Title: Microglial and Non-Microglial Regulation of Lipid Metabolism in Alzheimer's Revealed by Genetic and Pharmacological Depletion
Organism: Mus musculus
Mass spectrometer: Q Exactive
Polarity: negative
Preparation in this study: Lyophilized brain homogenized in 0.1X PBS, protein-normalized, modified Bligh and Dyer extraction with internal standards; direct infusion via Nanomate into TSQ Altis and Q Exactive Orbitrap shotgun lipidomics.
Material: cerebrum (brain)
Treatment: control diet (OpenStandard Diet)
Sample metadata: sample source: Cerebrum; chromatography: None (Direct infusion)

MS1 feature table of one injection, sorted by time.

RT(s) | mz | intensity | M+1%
214 | 851.429 | 8.6e3 | -
214 | 984.936 | 8.4e3 | -
214 | 609.452 | 8.0e3 | -
214 | 749.476 | 7.4e3 | -
214 | 802.557 | 7.2e3 | -
214 | 726.498 | 8.8e3 | -
214 | 736.484 | 8.7e3 | -
214 | 683.468 | 8.2e3 | -
215 | 712.438 | 1.0e4 | -
215 | 842.544 | 7.1e3 | -
216 | 901.425 | 1.0e4 | -
216 | 878.892 | 8.5e3 | -
216 | 757.934 | 7.3e3 | -
217 | 786.927 | 9.5e3 | -
217 | 766.513 | 9.3e3 | -
217 | 651.442 | 8.8e3 | -
217 | 969.944 | 7.8e3 | -
217 | 861.943 | 7.7e3 | -
217 | 609.452 | 7.1e3 | -
217 | 628.369 | 6.9e3 | -
218 | 674.945 | 1.1e4 | -
218 | 745.903 | 9.3e3 | -
218 | 886.940 | 1.1e4 | -
218 | 658.442 | 8.2e3 | -
219 | 748.473 | 1.3e4 | -
219 | 793.937 | 8.4e3 | -
219 | 843.933 | 7.5e3 | -
219 | 727.443 | 7.2e3 | -
219 | 780.527 | 8.6e3 | -
220 | 723.514 | 9.1e3 | -
220 | 851.429 | 7.9e3 | -
220 | 863.608 | 7.3e3 | -
220 | 762.519 | 6.9e3 | -
220 | 592.404 | 1.0e4 | -
220 | 806.494 | 9.7e3 | -
220 | 855.934 | 8.1e3 | -
220 | 553.184 | 7.4e3 | -
220 | 622.357 | 6.6e3 | -
221 | 736.948 | 9.3e3 | -
221 | 768.436 | 9.3e3 | -
221 | 670.941 | 8.7e3 | -
221 | 808.546 | 1.1e4 | -
221 | 902.951 | 1.0e4 | -
221 | 695.906 | 9.7e3 | -
221 | 910.429 | 9.1e3 | -
221 | 866.922 | 8.9e3 | -
221 | 736.483 | 8.9e3 | -
221 | 892.615 | 8.7e3 | -
221 | 744.951 | 7.8e3 | -
221 | 653.305 | 7.0e3 | -
222 | 651.442 | 9.8e3 | -
222 | 714.369 | 6.5e3 | -
223 | 640.290 | 8.0e3 | -
223 | 608.940 | 1.1e4 | -
224 | 955.927 | 7.9e3 | -
224 | 825.451 | 7.5e3 | -
224 | 625.292 | 7.4e3 | -
224 | 566.951 | 6.7e3 | -
224 | 557.380 | 6.3e3 | -
225 | 583.428 | 9.3e3 | -
225 | 994.880 | 9.1e3 | -
225 | 975.416 | 8.6e3 | -
225 | 628.369 | 7.7e3 | -
225 | 667.321 | 6.9e3 | -
225 | 730.951 | 6.2e3 | -
225 | 940.924 | 1.0e4 | -
226 | 701.528 | 9.8e3 | -
226 | 796.558 | 7.9e3 | -
226 | 724.482 | 7.3e3 | 103
226 | 761.992 | 1.1e4 | -
226 | 796.985 | 1.0e4 | -
226 | 751.000 | 9.7e3 | -
226 | 864.646 | 9.3e3 | -
226 | 743.539 | 7.5e3 | -
226 | 777.511 | 7.5e3 | -
226 | 642.447 | 6.1e3 | -
227 | 645.910 | 1.4e4 | -
227 | 727.507 | 1.1e4 | 85
227 | 769.389 | 7.2e3 | -
227 | 584.961 | 1.1e4 | -
227 | 638.950 | 7.0e3 | -
227 | 967.921 | 6.8e3 | -
228 | 847.641 | 1.2e4 | -
228 | 604.964 | 8.7e3 | -
228 | 818.525 | 7.7e3 | -
228 | 705.453 | 7.1e3 | -
228 | 837.620 | 6.3e3 | -
229 | 828.509 | 5.9e3 | -
229 | 862.632 | 6.4e3 | -
230 | 580.279 | 8.2e3 | -
230 | 624.298 | 7.1e3 | -
230 | 693.943 | 1.3e4 | -
230 | 558.330 | 8.8e3 | -
230 | 902.930 | 8.7e3 | -
230 | 821.563 | 8.4e3 | -
230 | 736.985 | 6.9e3 | -
231 | 643.947 | 1.3e4 | -
231 | 699.494 | 1.0e4 | -
231 | 749.476 | 9.4e3 | -
231 | 984.937 | 7.3e3 | -
231 | 679.504 | 6.8e3 | -
231 | 792.432 | 6.5e3 | -
231 | 757.934 | 7.9e3 | -
231 | 863.608 | 7.0e3 | -
231 | 655.948 | 5.3e3 | -
232 | 894.886 | 9.5e3 | -
232 | 994.880 | 8.6e3 | -
232 | 892.615 | 7.8e3 | -
232 | 880.508 | 7.4e3 | -
233 | 728.008 | 9.8e3 | -
233 | 975.417 | 9.4e3 | -
234 | 653.305 | 7.3e3 | -
234 | 756.419 | 1.1e4 | -
234 | 651.442 | 1.0e4 | -
234 | 683.936 | 9.6e3 | -
234 | 969.943 | 8.0e3 | -
234 | 701.943 | 7.2e3 | -
235 | 745.555 | 1.0e4 | -
235 | 786.944 | 8.4e3 | -
235 | 745.903 | 7.0e3 | -
236 | 677.446 | 1.2e4 | -
236 | 773.490 | 7.5e3 | -
236 | 736.483 | 1.0e4 | -
236 | 652.966 | 6.4e3 | -
237 | 803.516 | 6.8e3 | -
237 | 685.444 | 7.3e3 | -
237 | 894.940 | 7.0e3 | -
